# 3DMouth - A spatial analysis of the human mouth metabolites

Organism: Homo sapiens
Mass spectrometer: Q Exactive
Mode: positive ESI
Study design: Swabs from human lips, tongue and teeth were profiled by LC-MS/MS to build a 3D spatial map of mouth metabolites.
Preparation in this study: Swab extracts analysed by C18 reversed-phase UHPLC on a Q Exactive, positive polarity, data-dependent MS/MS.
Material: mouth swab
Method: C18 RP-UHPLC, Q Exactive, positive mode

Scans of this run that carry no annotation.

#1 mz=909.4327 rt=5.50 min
83.0497 (7), 111.0443 (16), 127.0754 (5), 129.0547 (4), 155.0702 (100), 156.0735 (9), 173.0808 (25), 199.0964 (3), 217.1069 (25), 261.1329 (6), 389.1802 (6), 433.2065 (7), 865.4053 (4), 909.4327 (4)

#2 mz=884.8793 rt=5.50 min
83.0496 (7), 111.0443 (15), 127.0754 (4), 129.0546 (3), 155.0701 (100), 156.0734 (29), 157.0751 (9), 173.0807 (19), 174.0840 (7), 217.1068 (19), 218.1102 (9), 219.1124 (4), 251.0798 (11), 273.0641 (7), 361.1165 (5), 430.1663 (6), 430.6684 (3), 433.2061 (3), 434.2096 (3), 435.2115 (3), 452.1798 (58), 452.6815 (33), 453.1826 (12), 453.6831 (3), 823.3848 (3), 867.4111 (22), 868.4145 (8)

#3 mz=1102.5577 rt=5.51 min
83.0497 (6), 89.0602 (9), 111.0443 (14), 127.0754 (5), 129.0547 (5), 133.0859 (4), 137.0596 (5), 155.0702 (100), 156.0735 (8), 173.0808 (33), 199.0964 (5), 217.1068 (27), 261.1331 (8), 389.1804 (6), 433.2067 (8)

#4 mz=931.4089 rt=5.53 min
111.0444 (1), 112.0884 (1), 155.0701 (8), 156.0758 (1), 173.0810 (3), 217.1069 (2), 219.0799 (1), 235.1064 (1), 257.0912 (1), 433.2158 (1), 931.4134 (100)

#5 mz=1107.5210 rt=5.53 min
111.0453 (1), 155.0721 (4), 173.0827 (2), 192.8945 (1), 553.3280 (1), 777.4841 (1), 945.3995 (1), 1107.5182 (100)

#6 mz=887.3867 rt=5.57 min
155.0723 (1), 887.3870 (100)

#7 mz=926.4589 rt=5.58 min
83.0505 (5), 111.0442 (19), 127.0754 (4), 129.0547 (6), 155.0701 (100), 156.0757 (8), 173.0807 (31), 199.0963 (5), 217.1067 (31), 261.1331 (7), 389.1805 (7), 401.1794 (4), 433.2063 (13), 649.3062 (5), 865.4047 (8), 866.4109 (4), 909.4307 (9), 910.4335 (5)

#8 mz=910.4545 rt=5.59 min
83.0496 (5), 111.0456 (16), 127.0755 (5), 129.0547 (4), 155.0701 (100), 156.0757 (12), 173.0833 (26), 174.0842 (4), 199.0965 (5), 217.1104 (27), 218.1099 (4), 261.1336 (6), 389.1802 (7), 433.2063 (11), 434.2106 (4), 865.4065 (12), 866.4045 (5), 910.4426 (6)

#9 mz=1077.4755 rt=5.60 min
83.0496 (5), 107.0717 (6), 111.0456 (21), 129.0546 (6), 149.0708 (29), 155.0701 (100), 156.0733 (8), 173.0807 (26), 175.0501 (5), 175.0865 (7), 193.0970 (24), 199.0993 (3), 213.1019 (6), 215.1175 (3), 217.1068 (32), 219.0761 (32), 220.0795 (4), 231.1123 (7), 241.0966 (7), 255.1378 (3), 259.1073 (32), 260.1107 (5), 261.1331 (6), 281.1129 (4), 303.1332 (8), 321.1444 (4), 323.1124 (5), 347.1595 (5), 365.1701 (22), 366.1733 (5), 389.1798 (4), 433.2063 (12), 435.1740 (4), 581.2688 (6), 649.3069 (4), 1077.4724 (5)

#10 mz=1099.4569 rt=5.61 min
83.0503 (1), 111.0454 (3), 155.0701 (22), 173.0807 (6), 217.1068 (6), 219.0762 (7), 389.1865 (1), 405.1697 (1), 431.1469 (1), 433.2132 (2), 475.2137 (1), 605.2875 (1), 649.3174 (1), 717.2924 (1), 925.4339 (3), 926.4279 (1), 933.3977 (1), 951.4130 (3), 952.4144 (1), 1055.4843 (1), 1099.4561 (100)

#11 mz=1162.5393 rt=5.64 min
83.0496 (5), 111.0442 (16), 127.0754 (4), 129.0546 (6), 155.0701 (100), 156.0733 (8), 173.0807 (29), 199.0965 (4), 217.1067 (36), 218.1103 (3), 219.0761 (36), 220.0793 (3), 261.1328 (7), 263.1020 (4), 281.1127 (5), 325.1386 (4), 389.1804 (7), 433.2065 (15), 435.1736 (4), 649.3047 (8), 650.3091 (3), 865.4053 (3), 1145.5092 (3)

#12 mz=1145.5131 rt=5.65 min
83.0496 (7), 111.0443 (15), 127.0754 (4), 129.0546 (4), 155.0701 (100), 156.0734 (8), 173.0807 (28), 199.0964 (4), 217.1068 (33), 218.1100 (3), 219.0762 (32), 220.0795 (3), 261.1328 (7), 263.1021 (4), 281.1127 (4), 325.1389 (4), 389.1801 (6), 433.2064 (13), 435.1734 (4), 649.3049 (6)

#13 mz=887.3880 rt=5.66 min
155.0723 (1), 887.3873 (100)

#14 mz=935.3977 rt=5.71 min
83.0502 (1), 89.0610 (1), 103.0757 (4), 111.0455 (3), 133.0873 (1), 137.0608 (1), 155.0702 (9), 156.0746 (1), 173.0813 (4), 217.1096 (2), 219.0794 (1), 721.1021 (1), 891.4245 (2), 892.4276 (1), 935.3981 (100)

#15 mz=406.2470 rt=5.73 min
83.0497 (5), 85.0654 (5), 111.0443 (6), 127.0756 (4), 129.0911 (56), 130.0943 (5), 155.0702 (100), 156.0735 (12), 173.0808 (9), 217.1071 (14), 301.1640 (5), 345.1905 (52), 346.1940 (12), 389.1800 (17), 390.1836 (5)

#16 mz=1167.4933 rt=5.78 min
155.0703 (2), 173.0823 (1), 473.2079 (1), 905.4001 (1), 993.4727 (1), 1123.5013 (2), 1124.5271 (1), 1167.4927 (100)

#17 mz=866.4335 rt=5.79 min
83.0496 (6), 101.0600 (4), 111.0442 (21), 127.0753 (4), 129.0546 (9), 155.0700 (100), 156.0733 (10), 173.0806 (41), 174.0839 (4), 199.0962 (3), 217.1067 (29), 218.1100 (4), 227.1273 (4), 345.1537 (3), 389.1798 (9), 433.2062 (7), 849.4099 (14), 850.4128 (9)

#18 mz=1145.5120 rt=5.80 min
83.0496 (7), 111.0442 (17), 127.0753 (4), 129.0546 (5), 155.0700 (100), 156.0733 (8), 173.0807 (27), 199.0963 (3), 217.1068 (33), 218.1100 (3), 219.0761 (37), 220.0793 (4), 261.1327 (6), 263.1022 (4), 281.1126 (5), 325.1387 (6), 389.1797 (6), 433.2061 (13), 434.2096 (3), 435.1742 (4), 649.3053 (6)

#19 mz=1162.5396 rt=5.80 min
83.0497 (6), 107.0705 (3), 111.0443 (15), 127.0753 (4), 129.0547 (5), 155.0701 (100), 156.0735 (8), 173.0807 (26), 199.0962 (3), 217.1068 (34), 218.1102 (4), 219.0762 (38), 220.0794 (4), 261.1328 (9), 263.1022 (4), 281.1127 (6), 325.1388 (7), 389.1800 (7), 433.2064 (18), 434.2098 (4), 435.1747 (7), 477.2313 (3), 649.3057 (9), 650.3093 (3), 865.4050 (4), 1145.5150 (3)

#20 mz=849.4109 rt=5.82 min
83.0496 (8), 101.0600 (5), 111.0442 (25), 127.0753 (4), 129.0546 (9), 155.0700 (100), 156.0733 (9), 173.0806 (46), 174.0840 (4), 199.0962 (3), 217.1067 (31), 218.1101 (3), 227.1273 (5), 345.1537 (4), 389.1800 (12), 433.2061 (6), 849.4098 (9)

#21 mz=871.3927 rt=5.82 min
155.0701 (1), 871.3922 (100)

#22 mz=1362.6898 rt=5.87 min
83.0496 (7), 89.0601 (8), 111.0442 (17), 127.0753 (4), 129.0547 (5), 133.0859 (4), 137.0596 (5), 155.0701 (100), 156.0733 (7), 173.0807 (30), 181.0857 (3), 199.0963 (5), 217.1067 (25), 261.1328 (7), 389.1802 (6), 433.2063 (7)

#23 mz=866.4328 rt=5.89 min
83.0496 (7), 101.0600 (5), 111.0443 (19), 127.0754 (4), 129.0547 (7), 155.0701 (100), 156.0734 (12), 173.0807 (35), 174.0839 (4), 217.1068 (29), 218.1102 (4), 261.1329 (3), 345.1538 (3), 389.1801 (10), 433.2061 (7), 849.4099 (14), 850.4128 (7)

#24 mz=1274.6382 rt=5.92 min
83.0505 (7), 89.0611 (6), 111.0442 (13), 127.0754 (4), 129.0547 (4), 137.0613 (5), 155.0701 (100), 156.0758 (8), 173.0807 (31), 199.0963 (5), 217.1068 (25), 261.1327 (7), 389.1802 (7), 433.2064 (7)

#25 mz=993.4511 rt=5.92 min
83.0497 (7), 111.0443 (16), 127.0754 (4), 129.0546 (5), 155.0701 (100), 156.0734 (9), 173.0807 (44), 174.0840 (4), 199.0964 (3), 217.1068 (29), 218.1101 (3), 345.1539 (4), 389.1801 (13), 433.2063 (5), 605.2795 (5), 993.4495 (4)

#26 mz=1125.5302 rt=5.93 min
83.0497 (6), 111.0442 (15), 127.0754 (4), 129.0547 (5), 155.0701 (100), 156.0734 (8), 173.0807 (24), 199.0964 (3), 217.1068 (22), 261.1329 (5), 389.1800 (5), 433.2064 (6)

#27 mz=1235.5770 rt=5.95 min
95.0613 (5), 102.9324 (4), 110.0727 (19), 111.0452 (5), 155.0724 (46), 155.1310 (6), 156.0773 (6), 168.8734 (5), 173.0822 (8), 217.1090 (9), 219.1168 (5), 251.0831 (21), 325.8780 (5), 433.2921 (5), 540.7057 (5), 655.3935 (5), 1235.5670 (100)

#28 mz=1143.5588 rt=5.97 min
83.0505 (6), 111.0443 (16), 127.0754 (4), 129.0547 (5), 155.0702 (100), 156.0735 (11), 173.0807 (25), 174.0842 (3), 199.0966 (4), 217.1069 (26), 218.1101 (4), 261.1333 (5), 389.1797 (6), 433.2066 (9), 649.3053 (4)

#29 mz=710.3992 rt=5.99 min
87.0445 (4), 89.0602 (11), 103.0757 (100), 104.0802 (6), 111.0443 (6), 117.0912 (3), 133.0859 (6), 147.0491 (6), 147.1014 (27), 155.0701 (32), 169.0345 (6), 173.0807 (10), 183.0502 (5), 191.0733 (3), 195.0502 (28), 196.0537 (3), 208.1050 (5), 217.1068 (10), 221.0656 (10), 223.0633 (4), 225.0427 (11), 237.0789 (5), 265.0911 (5)

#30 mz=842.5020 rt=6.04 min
87.0445 (4), 89.0602 (48), 103.0757 (79), 104.0791 (4), 111.0442 (4), 123.0806 (10), 133.0859 (35), 147.1015 (31), 155.0702 (17), 173.0807 (6), 177.1121 (11), 217.1068 (5), 219.0762 (22), 341.1495 (3), 397.2118 (100), 398.2152 (26), 441.2379 (6), 473.2951 (14), 474.2987 (4)

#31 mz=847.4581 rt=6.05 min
83.0497 (5), 83.0868 (2), 89.0611 (4), 99.0453 (2), 101.0614 (3), 103.0757 (19), 111.0443 (15), 127.0769 (3), 129.0562 (6), 133.0877 (2), 147.1034 (4), 155.0701 (67), 156.0738 (4), 173.0808 (27), 193.1001 (3), 199.0989 (3), 208.1049 (2), 217.1067 (19), 219.0798 (3), 261.1326 (5), 268.9829 (3), 282.9990 (3), 344.9823 (2), 345.1610 (2), 389.1876 (6), 433.2052 (6), 477.2688 (6), 478.2781 (2), 495.2770 (19), 496.2821 (4), 669.3197 (17), 670.3198 (7), 847.4548 (100)

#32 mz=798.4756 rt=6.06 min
87.0446 (4), 89.0602 (48), 103.0757 (89), 104.0790 (5), 111.0442 (4), 123.0806 (9), 133.0859 (41), 147.1015 (37), 155.0701 (16), 173.0810 (6), 177.1120 (14), 217.1068 (5), 219.0762 (18), 341.1503 (3), 397.2118 (100), 398.2149 (27), 429.2690 (24), 430.2725 (5), 441.2380 (7)

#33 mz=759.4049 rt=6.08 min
83.0497 (3), 89.0603 (3), 95.0173 (1), 101.0612 (2), 103.0757 (13), 111.0443 (8), 123.0819 (1), 127.0769 (1), 129.0547 (3), 133.0873 (2), 147.0491 (1), 147.1036 (3), 149.0730 (1), 155.0702 (27), 156.0736 (2), 173.0808 (10), 174.0864 (1), 199.0993 (1), 217.1070 (8), 219.0796 (1), 251.0801 (2), 259.1120 (1), 261.1328 (2), 268.9812 (1), 273.0684 (1), 344.9828 (2), 361.1233 (2), 389.2180 (6), 390.2252 (1), 401.1852 (1), 407.2248 (16), 408.2279 (3), 433.2046 (2), 581.2678 (17), 582.2717 (5), 759.4027 (100)

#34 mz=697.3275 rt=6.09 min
83.0496 (3), 89.0602 (3), 101.0601 (5), 103.0757 (5), 111.0443 (9), 127.0755 (2), 129.0547 (3), 129.0911 (3), 155.0701 (40), 156.0736 (3), 173.0808 (14), 199.0961 (1), 208.1017 (4), 217.1068 (16), 218.1102 (2), 219.0762 (8), 261.1328 (3), 345.1522 (4), 389.1809 (3), 433.2065 (5), 477.2295 (1), 519.1945 (4), 520.1977 (1), 609.2756 (1), 697.3292 (100)

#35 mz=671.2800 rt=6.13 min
83.0497 (11), 89.0602 (11), 101.0612 (4), 103.0757 (26), 111.0443 (24), 127.0755 (5), 129.0547 (7), 133.0859 (6), 147.1032 (7), 155.0701 (100), 156.0735 (8), 173.0807 (25), 208.1016 (8), 217.1105 (20), 219.0763 (15), 261.1377 (4), 285.0135 (4), 301.1616 (16), 316.1556 (5), 319.1722 (42), 320.1760 (7), 493.2150 (51), 494.2193 (16)

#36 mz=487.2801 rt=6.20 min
83.0860 (5), 103.0757 (9), 123.0806 (100), 124.0839 (9), 155.0703 (3), 175.0502 (12), 193.0607 (59), 194.0642 (6), 297.1230 (14), 298.1258 (4), 315.1336 (34), 316.1368 (6), 371.1960 (6), 411.2275 (27), 412.2308 (9)

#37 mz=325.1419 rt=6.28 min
105.0351 (4), 123.0805 (9), 129.0699 (8), 149.0712 (5), 167.0854 (40), 168.0913 (6), 177.0721 (4), 178.0801 (8), 179.0853 (26), 180.0915 (5), 195.0803 (46), 196.0838 (8), 205.0678 (31), 206.0679 (6), 223.0548 (5), 223.0752 (100), 224.0785 (20), 233.0272 (3), 233.0377 (5), 233.0595 (90), 234.0629 (21), 251.0468 (3), 251.0742 (53), 251.1105 (44), 252.0735 (12), 252.1096 (10), 271.1447 (4), 279.1019 (8)

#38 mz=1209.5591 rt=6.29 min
83.0497 (7), 111.0443 (16), 127.0754 (4), 129.0547 (5), 155.0701 (100), 156.0757 (8), 173.0807 (36), 174.0868 (3), 199.0963 (4), 217.1068 (27), 345.1533 (3), 389.1803 (10), 433.2064 (6), 605.2795 (3)

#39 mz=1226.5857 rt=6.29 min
83.0497 (7), 101.0612 (3), 111.0456 (16), 127.0772 (4), 129.0548 (6), 155.0702 (100), 156.0740 (8), 173.0808 (38), 174.0869 (3), 217.1069 (29), 345.1550 (4), 389.1800 (11), 433.2057 (5), 1209.5466 (4)

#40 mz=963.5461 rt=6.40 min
155.0700 (8), 349.1879 (13), 393.1778 (51), 394.1809 (12), 493.2666 (100), 494.2697 (31)
